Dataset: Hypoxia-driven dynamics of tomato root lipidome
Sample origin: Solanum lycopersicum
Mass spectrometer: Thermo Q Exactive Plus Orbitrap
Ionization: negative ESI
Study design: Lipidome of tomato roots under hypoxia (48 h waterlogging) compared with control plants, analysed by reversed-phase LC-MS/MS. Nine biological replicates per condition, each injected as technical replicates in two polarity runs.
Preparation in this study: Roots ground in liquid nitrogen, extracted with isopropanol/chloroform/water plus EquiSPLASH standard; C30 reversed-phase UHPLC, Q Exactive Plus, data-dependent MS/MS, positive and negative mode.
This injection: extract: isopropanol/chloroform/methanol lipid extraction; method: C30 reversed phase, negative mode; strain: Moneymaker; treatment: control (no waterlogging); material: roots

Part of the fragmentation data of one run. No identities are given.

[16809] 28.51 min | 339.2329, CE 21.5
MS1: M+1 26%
163.1114 / 38; 339.2329 / 1000

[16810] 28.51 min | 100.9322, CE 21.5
57.0331 / 28; 100.9321 / 1000

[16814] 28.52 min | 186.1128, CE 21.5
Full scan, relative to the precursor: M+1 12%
57.9741 / 21; 76.8736 / 20; 99.9239 / 18; 115.9191 / 22; 125.0958 / 600
127.8883 / 22; 139.8887 / 31; 142.8970 / 134; 158.8920 / 231; 169.0855 / 29
186.1127 / 1000

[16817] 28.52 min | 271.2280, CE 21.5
68.9944 / 38; 70.8886 / 38; 70.8928 / 40; 112.9842 / 1000; 224.8789 / 25
226.9776 / 26; 271.2279 / 823

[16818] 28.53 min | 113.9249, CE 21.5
57.0331 / 29; 59.0486 / 55; 68.9942 / 1000; 69.9976 / 776; 97.9297 / 37
113.9249 / 245

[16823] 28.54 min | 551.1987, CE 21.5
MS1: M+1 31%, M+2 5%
68.9942 / 99; 71.0998 / 20; 112.9842 / 1000

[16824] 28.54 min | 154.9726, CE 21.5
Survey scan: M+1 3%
58.9899 / 110; 60.9856 / 282; 68.9942 / 174; 70.0473 / 36; 101.0372 / 21
112.9842 / 1000; 154.9726 / 22

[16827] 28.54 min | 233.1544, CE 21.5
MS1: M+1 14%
83.0486 / 15; 97.0641 / 15; 112.9841 / 54; 137.0021 / 13; 138.9989 / 182
159.0639 / 32; 159.8923 / 12; 187.9430 / 9; 188.9407 / 40; 200.8651 / 21
200.9390 / 49; 201.8634 / 13; 201.9393 / 34; 233.1531 / 1000

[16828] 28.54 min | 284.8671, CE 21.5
112.9842 / 93; 158.8894 / 102; 252.8770 / 1000; 284.8679 / 37

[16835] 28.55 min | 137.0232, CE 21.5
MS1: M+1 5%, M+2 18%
93.0329 / 986; 93.0441 / 144; 94.0286 / 138; 108.0201 / 240; 137.0235 / 1000

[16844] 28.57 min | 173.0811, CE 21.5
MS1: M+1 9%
59.0123 / 53; 76.9572 / 44; 78.9531 / 40; 111.0801 / 547; 112.9842 / 133
115.9190 / 22; 116.9270 / 28; 127.1119 / 23; 128.8797 / 29; 129.0540 / 36
129.0909 / 26; 129.8781 / 180; 156.8936 / 28; 173.0810 / 1000

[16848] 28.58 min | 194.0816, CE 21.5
68.9943 / 89; 69.9478 / 149; 91.9299 / 469; 92.9274 / 123; 93.9456 / 98
99.0412 / 102; 101.0370 / 482; 103.9300 / 174; 112.9842 / 987; 147.9200 / 441
149.9358 / 315; 161.8885 / 252; 162.8890 / 158; 194.0815 / 1000

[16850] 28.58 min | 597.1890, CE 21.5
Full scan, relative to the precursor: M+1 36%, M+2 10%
71.0636 / 58; 71.0678 / 95; 100.9322 / 159; 112.9840 / 128; 115.9194 / 363
158.9744 / 1000; 515.7455 / 28

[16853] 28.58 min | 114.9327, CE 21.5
62.9627 / 34; 68.9943 / 568; 71.0122 / 44; 71.0490 / 55; 97.9299 / 116
99.9243 / 433; 114.9327 / 1000

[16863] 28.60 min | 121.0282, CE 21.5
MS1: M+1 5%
61.9866 / 34; 70.9450 / 57; 70.9492 / 102; 94.0280 / 27; 114.9830 / 23
121.0282 / 1000

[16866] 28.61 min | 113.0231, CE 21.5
59.0488 / 25; 68.9942 / 1000

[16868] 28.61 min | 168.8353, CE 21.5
71.0487 / 65; 83.0484 / 23; 97.0647 / 32; 123.0798 / 34; 125.0596 / 61
125.0959 / 608; 134.8635 / 29; 150.9443 / 19; 168.8352 / 1000

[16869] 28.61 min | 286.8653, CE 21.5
85.9754 / 22; 112.9842 / 185; 160.8879 / 78; 254.8753 / 1000; 255.8766 / 45
286.8648 / 42

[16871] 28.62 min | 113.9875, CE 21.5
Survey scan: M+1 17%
57.0331 / 31; 59.0486 / 53; 68.9942 / 1000; 69.9976 / 881; 97.9300 / 52
113.9876 / 182

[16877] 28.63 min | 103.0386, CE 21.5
57.0331 / 1000; 59.0487 / 210; 61.9868 / 344; 103.0389 / 310

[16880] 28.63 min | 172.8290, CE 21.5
59.0124 / 41; 68.9942 / 20; 76.9575 / 61; 78.9531 / 62; 83.0487 / 22
111.0801 / 501; 112.9843 / 114; 128.8799 / 35; 129.0547 / 28; 129.0905 / 30
129.8777 / 95; 145.0851 / 21; 156.8935 / 26; 172.8298 / 1000

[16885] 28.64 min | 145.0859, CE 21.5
80.0813 / 21; 83.0487 / 205; 99.0801 / 119; 99.9243 / 35; 100.9321 / 417
101.0593 / 233; 101.9324 / 62; 104.0847 / 23; 115.9193 / 1000; 116.9193 / 142
116.9269 / 47; 145.0855 / 134

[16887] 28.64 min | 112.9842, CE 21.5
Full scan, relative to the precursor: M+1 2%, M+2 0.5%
59.0488 / 21; 68.9942 / 1000; 112.9842 / 96

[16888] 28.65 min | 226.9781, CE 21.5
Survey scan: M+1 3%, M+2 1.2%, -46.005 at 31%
68.9942 / 76; 112.9842 / 1000

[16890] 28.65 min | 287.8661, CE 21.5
161.8887 / 101; 255.8761 / 1000; 287.8652 / 27

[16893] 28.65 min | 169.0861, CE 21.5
70.9071 / 26; 71.0487 / 91; 83.0486 / 45; 97.0644 / 75; 123.0805 / 36
125.0594 / 76; 125.0958 / 1000; 132.8664 / 36; 134.8640 / 113; 169.0862 / 435

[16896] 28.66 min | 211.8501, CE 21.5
118.9230 / 123; 167.1059 / 36; 179.8583 / 1000; 180.8584 / 431; 211.8488 / 163

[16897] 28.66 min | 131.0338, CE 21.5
66.0727 / 92; 85.0645 / 311; 87.0435 / 1000; 99.9244 / 102; 113.9247 / 491
131.0335 / 443

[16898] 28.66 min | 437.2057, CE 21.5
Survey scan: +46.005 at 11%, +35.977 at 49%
65.0426 / 28; 68.9943 / 83; 112.9842 / 1000; 190.0036 / 28

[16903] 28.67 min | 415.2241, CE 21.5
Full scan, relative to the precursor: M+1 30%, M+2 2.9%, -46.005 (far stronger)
57.2100 / 126; 70.2805 / 252; 70.2845 / 1000; 83.4294 / 111; 89.5247 / 128
98.9952 / 141; 124.1081 / 125; 136.7430 / 128; 371.1239 / 135

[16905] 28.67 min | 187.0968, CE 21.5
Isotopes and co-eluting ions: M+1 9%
59.0125 / 15; 97.0647 / 14; 99.9242 / 38; 115.9194 / 21; 125.0597 / 14
125.0959 / 503; 126.0991 / 28; 142.8970 / 128; 143.0702 / 17; 143.8977 / 162
158.8921 / 165; 159.8928 / 209; 169.0863 / 14; 187.0969 / 1000

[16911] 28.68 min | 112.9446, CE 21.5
59.0487 / 23; 68.9942 / 1000

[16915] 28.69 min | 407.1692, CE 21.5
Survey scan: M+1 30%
56.8057 / 30; 62.4312 / 30; 68.9941 / 74; 71.1676 / 56; 71.1716 / 86
73.1837 / 27; 112.9843 / 1000; 347.6324 / 31

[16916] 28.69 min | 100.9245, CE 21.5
57.0331 / 39; 100.9245 / 1000

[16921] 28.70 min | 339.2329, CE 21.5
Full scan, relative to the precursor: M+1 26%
163.1114 / 35; 339.2328 / 1000

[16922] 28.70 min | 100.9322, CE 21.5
57.0331 / 25; 61.0215 / 15; 66.9804 / 15; 100.9321 / 1000

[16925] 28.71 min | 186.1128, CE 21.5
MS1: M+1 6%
57.9741 / 23; 59.0123 / 15; 125.0601 / 19; 125.0958 / 571; 125.9445 / 22
127.8876 / 18; 139.8882 / 22; 140.8853 / 17; 141.9034 / 21; 142.0949 / 18
142.8970 / 144; 158.8920 / 203; 169.0866 / 22; 186.1127 / 1000

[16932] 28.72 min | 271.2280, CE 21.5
68.9942 / 31; 112.9843 / 1000; 271.2280 / 712

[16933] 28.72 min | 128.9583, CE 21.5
61.9869 / 212; 85.0281 / 1000; 87.0738 / 174; 101.0229 / 548

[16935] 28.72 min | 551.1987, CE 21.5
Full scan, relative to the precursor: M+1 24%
68.9942 / 94; 112.9842 / 1000

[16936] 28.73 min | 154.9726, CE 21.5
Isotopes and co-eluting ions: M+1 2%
58.9899 / 118; 60.9856 / 254; 68.9942 / 188; 101.0370 / 23; 112.9842 / 1000
154.9730 / 25

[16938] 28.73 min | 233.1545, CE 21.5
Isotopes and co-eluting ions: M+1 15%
83.0488 / 22; 97.0643 / 18; 112.9842 / 75; 137.0027 / 21; 138.9988 / 198
157.8839 / 17; 159.0654 / 33; 176.9422 / 13; 188.9418 / 60; 200.8655 / 21
200.9390 / 51; 201.8626 / 13; 201.9399 / 41; 233.1527 / 1000

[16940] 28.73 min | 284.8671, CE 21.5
112.9844 / 61; 158.8894 / 96; 252.8770 / 1000; 284.8663 / 25

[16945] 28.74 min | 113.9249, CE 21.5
57.0332 / 32; 59.0485 / 33; 68.9942 / 1000; 69.9976 / 854; 70.0282 / 22
97.9300 / 39; 113.9249 / 280

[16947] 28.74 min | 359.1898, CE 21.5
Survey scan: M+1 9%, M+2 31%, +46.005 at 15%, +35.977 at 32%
69.0547 / 260; 73.9393 / 239; 112.9841 / 556; 125.8965 / 249; 179.1107 / 259
233.1650 / 1000; 359.1886 / 345

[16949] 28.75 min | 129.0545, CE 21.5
61.9866 / 345; 72.0772 / 170; 85.0281 / 1000; 101.0229 / 308; 129.0544 / 358

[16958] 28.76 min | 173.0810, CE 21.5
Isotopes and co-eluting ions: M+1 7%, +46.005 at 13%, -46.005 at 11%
59.0123 / 85; 67.9035 / 21; 78.9530 / 50; 111.0802 / 590; 112.9840 / 88
127.1114 / 54; 128.8800 / 53; 129.0542 / 42; 129.0907 / 59; 129.8782 / 140
155.8855 / 26; 156.8935 / 33; 162.1650 / 25; 173.0810 / 1000

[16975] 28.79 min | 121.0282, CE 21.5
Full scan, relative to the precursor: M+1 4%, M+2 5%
68.9740 / 226; 68.9783 / 351; 88.9461 / 21; 94.0283 / 41; 121.0282 / 1000

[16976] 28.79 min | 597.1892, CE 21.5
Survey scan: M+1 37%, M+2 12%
100.9322 / 207; 112.9840 / 125; 115.9194 / 457; 116.0200 / 27; 158.9745 / 1000
251.7457 / 32; 265.9455 / 27

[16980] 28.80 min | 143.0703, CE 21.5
54.9035 / 393; 99.0443 / 467; 106.9727 / 447; 113.9247 / 1000; 126.9315 / 432
143.0702 / 843

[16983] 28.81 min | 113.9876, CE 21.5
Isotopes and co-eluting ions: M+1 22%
57.0331 / 40; 59.0487 / 49; 68.9942 / 1000; 69.9976 / 885; 70.0283 / 21
97.9299 / 61; 113.9876 / 193

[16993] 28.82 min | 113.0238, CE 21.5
59.0488 / 22; 68.9942 / 1000

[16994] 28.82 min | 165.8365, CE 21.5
79.9483 / 35; 121.0288 / 44; 165.8362 / 1000

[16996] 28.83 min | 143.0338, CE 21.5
61.9867 / 646; 94.0533 / 312; 113.9248 / 1000; 143.0336 / 356

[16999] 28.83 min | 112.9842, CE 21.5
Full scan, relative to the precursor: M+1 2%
59.0487 / 21; 68.9942 / 1000; 112.9843 / 92

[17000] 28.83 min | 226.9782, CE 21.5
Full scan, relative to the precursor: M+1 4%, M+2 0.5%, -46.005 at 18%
68.9942 / 69; 112.9842 / 1000

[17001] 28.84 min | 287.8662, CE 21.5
161.8885 / 106; 255.8762 / 1000; 287.8667 / 46

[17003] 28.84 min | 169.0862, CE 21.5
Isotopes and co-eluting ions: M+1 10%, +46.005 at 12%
68.9003 / 26; 71.0487 / 66; 85.9898 / 27; 97.0642 / 84; 103.9520 / 32
112.0954 / 27; 121.8675 / 26; 125.0593 / 99; 125.0958 / 1000; 126.0997 / 37
132.8665 / 42; 134.8646 / 85; 134.8931 / 37; 169.0862 / 348

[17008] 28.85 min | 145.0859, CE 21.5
83.0488 / 168; 99.0800 / 78; 99.9242 / 45; 100.9322 / 402; 101.0595 / 201
101.9323 / 39; 115.9193 / 1000; 116.9192 / 104; 116.9270 / 48; 145.0858 / 165

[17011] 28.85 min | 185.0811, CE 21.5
123.0804 / 37; 125.0959 / 115; 138.8892 / 48; 140.8988 / 734; 141.0908 / 380
141.9047 / 37; 150.9147 / 22; 156.8937 / 1000; 185.0807 / 226

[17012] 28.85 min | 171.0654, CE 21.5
59.0122 / 67; 68.9942 / 132; 74.9603 / 303; 76.9560 / 431; 95.0208 / 40
111.0804 / 52; 112.9843 / 1000; 126.8796 / 42; 127.0752 / 599; 127.1115 / 89
134.8643 / 50; 136.8616 / 71; 155.9422 / 36; 171.0649 / 341

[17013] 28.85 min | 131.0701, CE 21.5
54.8969 / 114; 61.8896 / 97; 85.0644 / 382; 87.0437 / 1000; 99.9244 / 312
113.0233 / 203; 113.9250 / 523; 131.0701 / 643

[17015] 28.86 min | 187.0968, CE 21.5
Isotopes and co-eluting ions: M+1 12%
57.9740 / 36; 59.0123 / 19; 99.9244 / 50; 112.9841 / 19; 115.9192 / 42
116.9270 / 24; 125.0959 / 463; 126.0993 / 29; 142.8970 / 294; 143.8978 / 380
158.8920 / 500; 159.8928 / 604; 169.0860 / 19; 187.0968 / 1000

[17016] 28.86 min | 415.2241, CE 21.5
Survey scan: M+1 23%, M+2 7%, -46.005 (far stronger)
56.3008 / 129; 69.1488 / 142; 70.2729 / 1000; 70.2771 / 345; 74.5010 / 160
112.9841 / 276

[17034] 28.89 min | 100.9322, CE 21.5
57.0327 / 19; 100.9320 / 1000

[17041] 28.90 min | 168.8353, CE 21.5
71.0485 / 30; 83.0491 / 11; 97.0644 / 21; 100.1033 / 9; 100.9659 / 19
125.0595 / 32; 125.0958 / 273; 134.8639 / 34; 134.8935 / 10; 168.8352 / 1000

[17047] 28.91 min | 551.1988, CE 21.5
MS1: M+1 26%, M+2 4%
68.9942 / 111; 112.9842 / 1000

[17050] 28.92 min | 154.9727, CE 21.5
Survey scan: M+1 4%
58.9900 / 112; 60.9856 / 282; 68.9943 / 180; 101.0370 / 21; 112.9842 / 1000
154.9726 / 25

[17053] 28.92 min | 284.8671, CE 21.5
112.9840 / 95; 158.8894 / 112; 252.8769 / 1000; 284.8677 / 36

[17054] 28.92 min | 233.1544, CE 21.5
83.0487 / 19; 97.0645 / 24; 112.9842 / 163; 137.0025 / 25; 138.9988 / 491
158.8926 / 24; 159.0649 / 43; 159.8928 / 46; 188.9417 / 88; 200.8653 / 34
200.9394 / 93; 201.8642 / 32; 201.9401 / 83; 233.1551 / 1000

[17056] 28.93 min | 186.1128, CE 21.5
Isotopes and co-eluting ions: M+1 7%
57.9741 / 45; 97.0643 / 16; 99.9245 / 18; 100.9321 / 28; 115.9193 / 42
125.0959 / 555; 127.8882 / 37; 139.8880 / 38; 140.8866 / 19; 141.9035 / 37
142.0946 / 26; 142.8970 / 373; 158.8920 / 649; 186.1127 / 1000

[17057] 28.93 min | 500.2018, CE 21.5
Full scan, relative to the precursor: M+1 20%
61.9869 / 240; 68.9941 / 103; 87.8845 / 24; 102.0990 / 25; 112.9843 / 1000
445.2430 / 25

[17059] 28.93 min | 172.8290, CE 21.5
59.0123 / 32; 76.9577 / 73; 78.9531 / 67; 111.0802 / 445; 112.9842 / 132
119.0042 / 17; 127.1109 / 17; 128.8799 / 44; 129.0548 / 31; 129.0909 / 48
129.8780 / 81; 155.8858 / 28; 156.8945 / 33; 172.8298 / 1000

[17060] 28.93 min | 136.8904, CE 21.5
86.0207 / 17; 86.9439 / 18; 93.0332 / 210; 95.8726 / 18; 108.0201 / 21
109.0280 / 26; 136.8905 / 1000

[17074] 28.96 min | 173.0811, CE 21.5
59.0123 / 62; 76.9573 / 56; 78.9531 / 67; 111.0802 / 590; 112.0836 / 29
112.9843 / 176; 127.1113 / 30; 128.8801 / 45; 129.0544 / 42; 129.0904 / 50
129.8781 / 153; 155.8865 / 43; 156.8940 / 41; 173.0810 / 1000

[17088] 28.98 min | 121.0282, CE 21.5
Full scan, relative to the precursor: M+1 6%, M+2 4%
61.9870 / 26; 69.9475 / 245; 83.0184 / 21; 94.0283 / 64; 115.8729 / 24
121.0282 / 1000

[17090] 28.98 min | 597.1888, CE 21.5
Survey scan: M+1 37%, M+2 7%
100.9322 / 156; 110.9243 / 34; 112.9845 / 135; 115.9194 / 345; 158.9745 / 1000
297.8928 / 33; 522.8665 / 38

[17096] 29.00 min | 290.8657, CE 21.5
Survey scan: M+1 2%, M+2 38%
70.8900 / 38; 112.9845 / 31; 164.8880 / 113; 258.8757 / 1000; 290.8661 / 39

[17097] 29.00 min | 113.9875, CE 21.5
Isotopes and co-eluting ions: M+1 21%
57.0330 / 24; 59.0486 / 58; 67.9847 / 25; 68.9943 / 1000; 69.9976 / 839
97.9296 / 28; 113.9876 / 166

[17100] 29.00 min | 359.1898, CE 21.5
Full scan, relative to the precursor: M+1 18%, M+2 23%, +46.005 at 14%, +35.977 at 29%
112.9843 / 600; 233.1658 / 1000; 245.8878 / 241; 295.1827 / 258; 296.9745 / 181

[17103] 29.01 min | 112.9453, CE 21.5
68.9942 / 1000

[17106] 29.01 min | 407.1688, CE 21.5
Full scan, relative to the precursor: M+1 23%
68.9942 / 70; 70.9455 / 43; 70.9497 / 152; 112.9842 / 1000; 129.8426 / 33
153.8450 / 33; 190.1667 / 28; 240.7284 / 30

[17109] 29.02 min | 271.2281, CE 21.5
68.9942 / 31; 112.9842 / 1000; 134.8932 / 22; 224.8788 / 25; 238.8696 / 21
271.2279 / 721

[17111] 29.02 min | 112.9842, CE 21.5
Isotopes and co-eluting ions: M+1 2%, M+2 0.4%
68.9942 / 1000; 70.2233 / 21; 112.9843 / 100

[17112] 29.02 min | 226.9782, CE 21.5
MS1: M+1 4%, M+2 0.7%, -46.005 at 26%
68.9943 / 75; 112.9842 / 1000

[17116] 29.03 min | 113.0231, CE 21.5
59.0487 / 22; 68.9942 / 1000

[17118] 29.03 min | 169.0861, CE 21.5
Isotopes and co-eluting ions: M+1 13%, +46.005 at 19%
70.0319 / 31; 71.0487 / 64; 83.0483 / 48; 96.1270 / 28; 97.0644 / 74
125.0596 / 88; 125.0959 / 1000; 126.0984 / 35; 132.8666 / 43; 134.8641 / 134
134.8930 / 39; 169.0861 / 451

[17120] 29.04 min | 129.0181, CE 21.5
61.9868 / 391; 85.0280 / 1000; 101.0230 / 379; 129.0183 / 441

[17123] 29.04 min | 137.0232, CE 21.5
93.0332 / 1000; 93.0440 / 128; 94.0286 / 85; 108.0202 / 195; 137.0234 / 926

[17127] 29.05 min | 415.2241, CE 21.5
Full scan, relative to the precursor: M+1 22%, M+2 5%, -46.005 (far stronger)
53.9278 / 823; 66.0388 / 999; 177.9370 / 977; 382.7088 / 1000

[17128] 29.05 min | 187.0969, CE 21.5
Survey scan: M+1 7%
59.0121 / 15; 97.0641 / 14; 99.9240 / 23; 115.9191 / 21; 125.0592 / 14
125.0958 / 468; 126.0993 / 25; 142.8970 / 106; 143.0699 / 26; 143.8980 / 140
158.8920 / 162; 159.8928 / 224; 169.0864 / 22; 187.0969 / 1000
